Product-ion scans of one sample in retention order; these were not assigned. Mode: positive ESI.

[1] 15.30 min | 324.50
> 279.229 10000
> 98.984 8203
> 314.340 7495
> 312.324 6216
> 174.992 4424
> 277.215 4302
> 295.226 3062
> 250.999 2964
> 283.186 2749
> 280.236 2288

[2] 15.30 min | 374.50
> 351.197 10000
> 353.207 9736
> 354.228 5474
> 149.024 4851
> 369.264 4597
> 105.070 4238
> 355.203 2671
> 367.203 2285
> 352.204 2129
> 368.277 1979

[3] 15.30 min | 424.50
> 409.162 10000
> 411.176 2288
> 410.162 2164
> 387.180 2075
> 421.225 2035
> 411.288 1711
> 408.282 1669
> 267.120 1504
> 404.283 1464
> 112.895 1321

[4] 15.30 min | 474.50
> 468.312 10000
> 184.072 8340
> 465.330 5200
> 469.303 4893
> 445.120 4199
> 341.017 4163
> 299.136 3606
> 429.088 3396
> 453.204 2710
> 287.137 2666

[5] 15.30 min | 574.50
> 569.207 10000
> 559.307 5947
> 571.306 5693
> 464.290 4924
> 564.370 4241
> 563.333 3613
> 570.212 3389
> 555.341 3193
> 567.254 3159
> 313.272 3047

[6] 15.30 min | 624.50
> 610.185 10000
> 355.073 6802
> 611.180 6162
> 612.184 4753
> 615.326 3767
> 613.333 3726
> 601.335 3152
> 280.264 3127
> 356.071 2913
> 298.276 2712

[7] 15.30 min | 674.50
> 651.367 10000
> 280.263 9048
> 298.272 5674
> 652.372 5000
> 653.379 3110
> 429.087 2273
> 665.334 1816
> 299.277 1727
> 657.333 1686
> 341.020 1628

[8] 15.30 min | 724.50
> 409.163 10000
> 710.371 8101
> 720.367 7339
> 703.407 6782
> 705.392 6636
> 702.341 6309
> 425.128 5894
> 709.364 5703
> 708.401 5371
> 184.074 5254

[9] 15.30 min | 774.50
> 757.366 10000
> 758.215 9067
> 767.414 8887
> 753.395 8643
> 770.488 8545
> 769.449 7729
> 761.389 7310
> 751.372 6714
> 770.367 6187
> 763.395 6177

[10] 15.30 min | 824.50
> 425.137 10000
> 816.569 9360
> 807.355 8770
> 811.464 8555
> 822.445 7202
> 808.424 7148
> 815.571 6821
> 816.404 6792
> 817.572 6655
> 809.434 5708

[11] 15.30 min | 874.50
> 860.602 10000
> 853.388 7227
> 853.487 5874
> 869.422 5771
> 863.308 5752
> 858.002 5737
> 855.443 5732
> 866.044 5615
> 852.815 5571
> 861.317 5571

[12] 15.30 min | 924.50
> 915.540 10000
> 902.769 6904
> 416.212 6792
> 120.080 5688
> 906.418 5562
> 911.560 5371
> 904.475 5352
> 796.406 5024
> 909.311 5000
> 891.355 4934

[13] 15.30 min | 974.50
> 416.212 10000
> 969.596 8320
> 972.400 5229
> 972.099 5093
> 972.245 4670
> 967.563 4646
> 972.888 4644
> 956.152 4617
> 702.341 4592
> 961.358 4482

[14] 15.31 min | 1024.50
> 416.214 10000
> 702.343 6094
> 1007.542 5840
> 1013.605 5205
> 1011.593 4980
> 1011.998 3760
> 1005.161 3523
> 815.424 3467
> 1006.761 3425
> 417.216 3423

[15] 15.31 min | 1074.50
> 416.211 10000
> 702.335 6641
> 1062.637 4419
> 1067.108 4004
> 1058.732 3911
> 1069.328 3809
> 1063.232 3325
> 585.165 3142
> 1055.541 2986
> 1061.516 2915

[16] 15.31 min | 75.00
> 59.049 10000
> 69.043 1483
> 53.000 1212
> 60.079 784
> 65.039 716
> 55.055 704
> 61.040 696
> 56.048 677
> 60.051 665
> 70.065 547

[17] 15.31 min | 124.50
> 118.086 10000
> 58.066 5718
> 59.050 3083
> 65.040 2170
> 59.073 1932
> 73.066 1931
> 72.080 1731
> 108.079 1609
> 119.092 1443
> 121.025 1267

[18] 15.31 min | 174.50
> 158.153 10000
> 135.097 6440
> 149.025 5718
> 135.043 5532
> 107.050 5112
> 65.038 4121
> 77.038 4031
> 84.959 3870
> 129.068 3816
> 91.054 3801

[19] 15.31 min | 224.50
> 149.022 10000
> 205.157 8652
> 214.251 7944
> 220.177 4238
> 159.062 3711
> 177.052 3567
> 165.054 3547
> 217.115 2715
> 91.052 2678
> 81.069 2666

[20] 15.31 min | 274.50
> 149.023 10000
> 256.300 3831
> 150.027 1578
> 205.084 1010
> 262.255 953
> 250.254 839
> 257.308 630
> 270.280 565
> 237.184 552
> 147.116 453

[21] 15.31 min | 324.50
> 279.231 10000
> 312.323 5957
> 314.338 5254
> 98.983 4648
> 174.990 3389
> 277.214 3357
> 311.204 2358
> 295.226 2155
> 112.896 1794
> 185.119 1790

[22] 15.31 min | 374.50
> 353.208 10000
> 351.195 7773
> 354.224 3809
> 149.023 3799
> 367.193 3518
> 105.069 3049
> 352.200 2607
> 355.072 1741
> 277.214 1609
> 356.276 1604

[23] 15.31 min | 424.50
> 409.161 10000
> 387.179 2445
> 410.160 2200
> 105.069 2054
> 119.047 1909
> 405.289 1639
> 267.122 1558
> 112.894 1531
> 149.022 1516
> 221.086 1467

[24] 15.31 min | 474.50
> 184.072 10000
> 468.305 8525
> 445.117 5869
> 299.138 5366
> 341.016 4854
> 469.311 4753
> 287.138 4199
> 429.090 4141
> 221.082 2395
> 430.084 2207

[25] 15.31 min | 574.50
> 569.195 10000
> 564.355 5825
> 567.156 5137
> 566.383 4995
> 551.224 4722
> 571.320 4670
> 563.342 4641
> 555.281 4609
> 560.331 4192
> 464.280 4084

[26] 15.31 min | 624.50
> 610.183 10000
> 615.312 7222
> 611.186 6157
> 355.071 5679
> 280.262 5479
> 613.329 5195
> 601.317 4429
> 612.184 4111
> 298.275 3716
> 617.359 3162

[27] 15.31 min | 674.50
> 651.369 10000
> 298.273 6763
> 280.263 5645
> 652.367 4099
> 653.361 2290
> 661.358 2151
> 655.348 1848
> 669.276 1603
> 659.372 1351
> 299.276 1196

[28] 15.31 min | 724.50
> 703.362 10000
> 425.136 8877
> 722.408 8589
> 717.367 7837
> 409.159 6670
> 710.410 6240
> 705.413 6221
> 720.394 5977
> 715.313 5845
> 719.334 5698

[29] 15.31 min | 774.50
> 758.235 10000
> 768.436 9424
> 760.225 8574
> 772.547 7998
> 759.232 7944
> 774.503 7847
> 767.398 6387
> 409.157 5942
> 753.465 5659
> 769.482 5610

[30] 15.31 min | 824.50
> 425.140 10000
> 819.165 4006
> 812.512 3369
> 813.468 3364
> 811.454 3359
> 416.216 3167
> 806.461 3140
> 802.522 3127
> 807.905 3127
> 820.583 2942

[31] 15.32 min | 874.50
> 416.217 10000
> 577.520 9404
> 579.539 8516
> 860.585 6880
> 120.081 5762
> 861.554 5356
> 854.437 4873
> 855.459 4858
> 857.015 4839
> 857.428 4700

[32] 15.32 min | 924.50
> 901.424 10000
> 922.531 9741
> 921.527 9736
> 904.619 9639
> 903.580 9062
> 416.212 8901
> 917.443 7700
> 120.078 7642
> 919.507 7603
> 907.502 7134

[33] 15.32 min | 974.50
> 416.207 10000
> 963.483 4111
> 956.140 3987
> 966.003 3816
> 556.262 3616
> 120.079 3481
> 970.579 3257
> 962.528 3130
> 702.344 3096
> 971.001 3066

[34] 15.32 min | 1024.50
> 416.216 10000
> 1010.570 4905
> 1021.635 4827
> 1013.589 4626
> 702.335 4536
> 1020.743 3879
> 1004.623 3655
> 1020.297 3582
> 1008.556 3367
> 1011.075 3364

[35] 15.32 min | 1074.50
> 416.217 10000
> 702.353 8164
> 1056.633 6240
> 1069.518 5093
> 1054.112 4900
> 684.326 4539
> 1072.613 4512
> 1051.477 4480
> 1059.639 4336
> 944.494 4255

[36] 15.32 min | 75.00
> 59.049 10000
> 69.044 2803
> 61.029 1139
> 53.002 978
> 55.054 834
> 53.040 738
> 60.081 698
> 60.053 610
> 68.053 558
> 65.039 497

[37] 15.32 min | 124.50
> 118.086 10000
> 59.051 5933
> 58.066 5293
> 121.030 3840
> 73.066 3423
> 59.073 2676
> 65.039 2133
> 79.054 2100
> 77.040 1893
> 117.062 1615

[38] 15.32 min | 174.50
> 158.152 10000
> 149.022 6138
> 135.043 2979
> 162.113 2795
> 135.105 2737
> 107.075 2539
> 169.076 2236
> 117.054 2145
> 73.064 2098
> 163.037 2073

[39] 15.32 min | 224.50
> 214.255 10000
> 149.022 8618
> 205.158 7466
> 159.068 2834
> 165.055 2751
> 220.183 2554
> 214.094 2517
> 93.071 2329
> 217.108 2122
> 95.085 2108

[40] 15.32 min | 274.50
> 149.023 10000
> 256.299 2998
> 150.025 1305
> 205.084 858
> 250.250 788
> 262.253 661
> 81.070 535
> 201.045 412
> 257.306 402
> 57.070 394

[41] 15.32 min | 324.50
> 279.233 10000
> 314.343 5210
> 98.984 5029
> 312.327 4626
> 277.218 4104
> 174.993 4089
> 295.223 2078
> 280.235 1884
> 320.268 1854
> 307.247 1826

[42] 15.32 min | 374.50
> 353.209 10000
> 351.193 8516
> 105.069 4109
> 149.022 3218
> 354.218 3064
> 369.263 2272
> 352.201 2169
> 355.206 2162
> 367.192 2107
> 268.261 2042

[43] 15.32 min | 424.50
> 409.166 10000
> 267.122 2585
> 410.170 2507
> 387.180 2334
> 119.050 1482
> 149.024 1333
> 419.242 1279
> 411.164 1268
> 105.070 1266
> 408.320 1241

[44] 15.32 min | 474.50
> 184.073 10000
> 468.311 8979
> 299.138 5679
> 445.127 5469
> 341.020 5303
> 429.093 3623
> 287.140 3406
> 453.255 3364
> 446.118 3198
> 465.280 2979

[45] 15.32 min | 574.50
> 569.196 10000
> 563.347 7988
> 464.274 5068
> 551.214 4736
> 567.163 4678
> 571.303 4443
> 566.381 4233
> 559.313 3960
> 570.208 3743
> 365.303 2991

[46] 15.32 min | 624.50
> 610.180 10000
> 615.314 6943
> 611.179 6758
> 355.069 6270
> 298.272 5688
> 280.262 5342
> 612.182 5244
> 601.316 4792
> 613.327 4563
> 613.399 4058

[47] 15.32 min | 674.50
> 651.375 10000
> 298.273 7095
> 280.261 6504
> 652.365 3650
> 653.373 1993
> 661.382 1652
> 659.371 1622
> 281.268 1278
> 669.320 1134
> 653.288 1121

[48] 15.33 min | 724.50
> 425.135 10000
> 409.165 8130
> 717.368 6118
> 722.431 5010
> 719.373 4778
> 298.271 4622
> 703.370 4534
> 711.372 4438
> 709.461 4221
> 711.473 4114

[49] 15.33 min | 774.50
> 770.516 10000
> 763.417 9966
> 758.224 9756
> 764.359 7871
> 759.225 7163
> 761.361 6968
> 409.163 6919
> 767.383 6655
> 755.484 6597
> 760.221 6289

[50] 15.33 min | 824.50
> 425.137 10000
> 817.562 8057
> 812.404 7886
> 816.582 7417
> 816.356 6450
> 814.539 6421
> 805.409 5278
> 818.533 4990
> 801.357 4626
> 806.427 4458

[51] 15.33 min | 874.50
> 861.583 10000
> 853.475 9297
> 860.557 8647
> 871.512 6094
> 863.524 5728
> 865.500 5273
> 120.080 5132
> 863.364 4717
> 866.441 4595
> 854.329 4236

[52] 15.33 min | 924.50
> 919.512 10000
> 920.495 6987
> 416.213 6973
> 914.493 6924
> 910.225 6528
> 908.005 6328
> 692.371 6187
> 904.622 6177
> 922.495 6025
> 911.766 5581

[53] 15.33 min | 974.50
> 416.211 10000
> 969.574 8662
> 972.193 6152
> 962.569 5703
> 960.968 4705
> 955.529 4016
> 951.428 3994
> 288.151 3960
> 971.100 3901
> 972.091 3901

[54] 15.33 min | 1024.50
> 416.215 10000
> 702.354 4380
> 1008.194 4014
> 1008.029 3501
> 1021.932 3340
> 1010.584 3230
> 1018.544 3162
> 1003.773 2961
> 1015.110 2896
> 248.123 2698

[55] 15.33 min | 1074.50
> 416.218 10000
> 702.348 7212
> 1054.603 5757
> 1057.651 5405
> 1059.654 4578
> 1065.461 4565
> 248.126 3726
> 288.155 3521
> 1054.454 3472
> 944.455 3411

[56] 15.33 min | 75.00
> 59.049 10000
> 69.044 2568
> 70.064 1699
> 53.002 1536
> 61.033 1152
> 57.048 1077
> 53.039 765
> 60.081 708
> 65.040 452
> 50.016 394

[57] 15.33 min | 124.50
> 58.064 10000
> 118.086 9209
> 65.038 3770
> 79.052 2917
> 121.026 2717
> 59.049 2499
> 73.062 2041
> 59.072 2024
> 77.037 1948
> 114.091 1740

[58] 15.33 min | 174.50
> 158.152 10000
> 149.022 8677
> 135.043 6343
> 163.037 3467
> 133.062 3420
> 162.111 3215
> 107.049 3196
> 135.101 3079
> 91.053 2563
> 151.105 2460

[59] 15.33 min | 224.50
> 214.254 10000
> 205.160 9536
> 149.025 8940
> 220.184 4087
> 93.069 3594
> 165.056 3586
> 219.179 3042
> 222.115 2773
> 91.054 2610
> 159.067 2448

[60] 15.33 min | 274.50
> 149.024 10000
> 256.301 2717
> 150.026 1444
> 250.253 950
> 262.252 912
> 121.029 667
> 257.306 658
> 95.087 598
> 81.071 569
> 205.087 511

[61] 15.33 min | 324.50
> 279.231 10000
> 314.342 6445
> 312.325 5488
> 98.984 4968
> 280.234 3706
> 277.216 3313
> 311.210 2559
> 307.249 2395
> 174.993 2297
> 281.245 2019

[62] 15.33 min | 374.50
> 353.210 10000
> 351.194 7295
> 354.213 4412
> 268.263 3757
> 105.070 3269
> 352.198 2913
> 149.023 2329
> 355.220 2305
> 367.190 2300
> 358.294 2024

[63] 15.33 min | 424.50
> 409.158 10000
> 267.119 5737
> 119.047 3628
> 409.269 2947
> 387.176 2751
> 410.156 2266
> 401.142 2089
> 249.111 1998
> 411.272 1702
> 411.151 1587

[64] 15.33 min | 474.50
> 184.074 10000
> 468.308 9229
> 341.020 7920
> 299.140 6123
> 445.124 5415
> 469.315 4302
> 287.139 4253
> 342.019 3394
> 429.088 3301
> 429.296 3218

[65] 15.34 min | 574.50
> 569.205 10000
> 567.160 4297
> 557.294 3689
> 571.303 3677
> 560.324 3638
> 568.150 3408
> 559.305 3381
> 564.351 3291
> 464.288 3210
> 563.329 3132

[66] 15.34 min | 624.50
> 610.183 10000
> 355.066 7969
> 611.184 7119
> 280.261 6201
> 615.299 5576
> 612.181 5469
> 298.275 5396
> 613.309 4829
> 607.348 4270
> 601.323 3862

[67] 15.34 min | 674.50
> 651.370 10000
> 280.266 6392
> 298.278 6099
> 652.378 4143
> 653.385 1614
> 299.280 1486
> 281.264 1453
> 429.093 1284
> 661.414 1144
> 653.308 1135

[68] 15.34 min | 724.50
> 409.162 10000
> 425.136 9941
> 708.416 8276
> 703.421 7549
> 705.397 7422
> 709.325 7314
> 717.356 7207
> 721.368 5737
> 710.418 5435
> 702.352 5396

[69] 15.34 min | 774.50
> 772.541 10000
> 758.220 9717
> 409.160 8789
> 752.432 8101
> 763.410 7632
> 771.353 7173
> 766.340 7104
> 757.275 5503
> 760.437 5371
> 759.222 5200

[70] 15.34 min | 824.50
> 425.137 10000
> 816.580 6772
> 817.593 5859
> 811.447 5830
> 814.570 4695
> 547.225 4421
> 801.417 3875
> 821.430 3794
> 812.496 3762
> 809.346 3667

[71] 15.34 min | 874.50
> 860.581 10000
> 861.427 9795
> 856.538 9731
> 863.431 8916
> 858.566 8862
> 867.461 8296
> 569.207 7588
> 857.426 7573
> 868.668 7407
> 851.759 7290

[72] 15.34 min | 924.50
> 903.654 10000
> 907.985 9429
> 921.509 8418
> 910.647 8174
> 909.657 8003
> 120.081 7632
> 416.216 7490
> 921.977 7012
> 901.682 6729
> 920.548 6172

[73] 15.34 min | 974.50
> 416.219 10000
> 969.607 8569
> 702.346 5610
> 970.987 4866
> 136.076 4802
> 248.125 4473
> 970.290 4463
> 962.568 4343
> 961.535 4321
> 585.177 4092

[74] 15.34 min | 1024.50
> 416.218 10000
> 1016.608 5557
> 1006.562 5400
> 702.340 5396
> 248.125 4800
> 1002.101 4351
> 1005.503 4236
> 1021.712 4153
> 1013.563 3806
> 1018.023 3579

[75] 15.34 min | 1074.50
> 416.213 10000
> 1059.241 6030
> 1064.523 5889
> 702.342 5518
> 1052.246 4841
> 1053.512 4595
> 1064.775 4326
> 1063.548 4033
> 1069.624 3887
> 1062.899 3721

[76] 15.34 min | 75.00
> 59.048 10000
> 69.045 3289
> 61.029 2661
> 60.048 1542
> 58.031 1267
> 60.080 1105
> 70.060 1104
> 53.001 880
> 53.036 798
> 55.056 653

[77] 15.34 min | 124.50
> 118.085 10000
> 58.065 6333
> 121.029 2861
> 59.048 2764
> 65.039 2207
> 73.063 2063
> 108.079 1794
> 72.079 1470
> 77.040 1279
> 119.088 1248

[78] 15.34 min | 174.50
> 158.154 10000
> 149.022 9673
> 135.045 6885
> 73.064 4468
> 133.064 2947
> 163.045 2891
> 130.068 2588
> 91.054 2532
> 115.053 2494
> 153.132 2306

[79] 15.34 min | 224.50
> 214.251 10000
> 149.022 8848
> 205.157 6704
> 93.070 3076
> 81.070 2827
> 165.053 2437
> 220.185 2278
> 185.115 2268
> 73.064 2212
> 55.055 2169

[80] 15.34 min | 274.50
> 149.023 10000
> 256.298 2375
> 150.024 1116
> 262.252 756
> 81.069 741
> 257.300 723
> 95.084 717
> 119.047 713
> 57.069 668
> 250.254 667

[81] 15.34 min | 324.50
> 279.233 10000
> 312.328 6313
> 314.343 5132
> 98.984 3855
> 277.211 3499
> 280.236 2408
> 174.991 2354
> 297.241 1735
> 320.259 1710
> 261.217 1707

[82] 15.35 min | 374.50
> 353.211 10000
> 351.195 7402
> 268.265 5083
> 354.216 3416
> 358.296 3201
> 355.208 2671
> 352.198 2352
> 149.024 2334
> 105.071 2285
> 367.188 2245

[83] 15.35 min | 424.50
> 409.164 10000
> 410.167 2800
> 409.282 2673
> 267.127 2644
> 405.274 2030
> 411.273 1755
> 401.133 1571
> 119.052 1550
> 249.108 1411
> 413.167 1335

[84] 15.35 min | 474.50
> 468.312 10000
> 429.298 8633
> 184.073 8076
> 445.118 7090
> 299.138 5742
> 341.017 5151
> 429.091 4521
> 287.138 3728
> 444.154 3521
> 464.280 3120

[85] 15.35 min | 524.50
> 281.050 10000
> 518.165 5068
> 519.157 4187
> 503.110 3325
> 506.265 3081
> 282.051 2642
> 415.031 2627
> 515.258 2233
> 507.278 2144
> 520.151 2133

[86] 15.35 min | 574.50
> 569.202 10000
> 567.165 5640
> 563.344 4392
> 557.331 3989
> 559.302 3835
> 566.379 3589
> 464.277 3542
> 551.256 3381
> 561.321 3188
> 571.325 2949

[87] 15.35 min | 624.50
> 610.188 10000
> 611.185 9028
> 355.073 7134
> 280.261 6533
> 612.178 6167
> 615.326 5830
> 298.274 5801
> 603.321 5132
> 601.329 4727
> 607.349 4224

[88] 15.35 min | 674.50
> 651.370 10000
> 280.260 6909
> 298.275 6138
> 652.374 5176
> 659.369 2373
> 653.364 2190
> 657.347 1666
> 299.277 1415
> 281.264 1292
> 658.412 1265

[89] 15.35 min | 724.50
> 710.383 10000
> 409.162 9980
> 722.439 8086
> 708.408 7964
> 298.277 7754
> 705.399 7124
> 717.316 6479
> 280.263 6089
> 703.581 5732
> 717.450 5366

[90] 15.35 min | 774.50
> 758.223 10000
> 759.214 9995
> 765.392 9780
> 772.523 9658
> 763.412 9204
> 760.219 9170
> 767.402 8594
> 769.436 7988
> 751.391 7095
> 409.167 7041

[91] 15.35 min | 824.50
> 816.558 10000
> 425.135 8633
> 547.215 5215
> 797.439 4556
> 807.417 4341
> 821.379 3872
> 426.130 3518
> 814.513 3489
> 804.546 3455
> 807.277 3450

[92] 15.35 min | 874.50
> 858.556 10000
> 855.474 7910
> 860.589 6416
> 120.078 5845
> 702.334 5815
> 871.165 5728
> 852.441 5674
> 859.432 5103
> 872.196 4983
> 867.527 4968

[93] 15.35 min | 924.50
> 903.641 10000
> 906.253 9507
> 909.402 9258
> 120.080 9185
> 904.633 8950
> 913.474 8481
> 732.375 8340
> 416.216 8237
> 919.481 8237
> 684.332 8018

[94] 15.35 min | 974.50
> 416.220 10000
> 951.480 8979
> 120.082 6426
> 963.545 5962
> 971.084 5869
> 969.565 5864
> 955.339 5552
> 967.558 5283
> 702.346 5254
> 968.137 5132

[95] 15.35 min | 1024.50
> 416.212 10000
> 702.347 5537
> 1008.455 5483
> 1006.286 5161
> 1008.609 4431
> 1010.564 4341
> 1003.977 4331
> 1014.083 3516
> 937.482 3389
> 1006.738 3308

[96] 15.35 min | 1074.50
> 416.208 10000
> 702.339 5435
> 1053.557 4158
> 1043.514 3542
> 1070.634 3484
> 1072.331 3103
> 288.156 3015
> 1062.792 2969
> 1064.641 2966
> 248.124 2939

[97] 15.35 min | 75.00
> 59.047 10000
> 69.042 1471
> 53.001 1415
> 61.037 892
> 70.063 716
> 60.079 708
> 72.076 576
> 60.051 539
> 58.035 517
> 57.067 429

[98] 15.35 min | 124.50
> 118.087 10000
> 58.066 9858
> 109.013 3315
> 59.049 3181
> 73.065 2966
> 59.071 2734
> 120.075 2397
> 115.053 2367
> 65.039 2158
> 72.081 1989

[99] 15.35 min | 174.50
> 158.154 10000
> 149.023 7075
> 135.045 4907
> 133.068 3540
> 91.055 3093
> 163.040 3064
> 162.117 2659
> 135.108 2246
> 157.085 1847
> 161.104 1846

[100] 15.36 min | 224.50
> 205.157 10000
> 149.023 9419
> 214.252 8823
> 220.181 4587
> 219.173 3518
> 206.160 2412
> 159.064 2354
> 177.057 2214
> 215.256 2051
> 217.104 2051

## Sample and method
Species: Homo sapiens
Instrument: TripleTOF 5600+
Method: SWATH positive mode
Clinical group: NASH with hepatocellular carcinoma
Material: serum
Study: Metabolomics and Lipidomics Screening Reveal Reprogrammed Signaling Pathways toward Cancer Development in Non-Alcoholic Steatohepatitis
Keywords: NASH, HCC, Cancer, Metabolomics
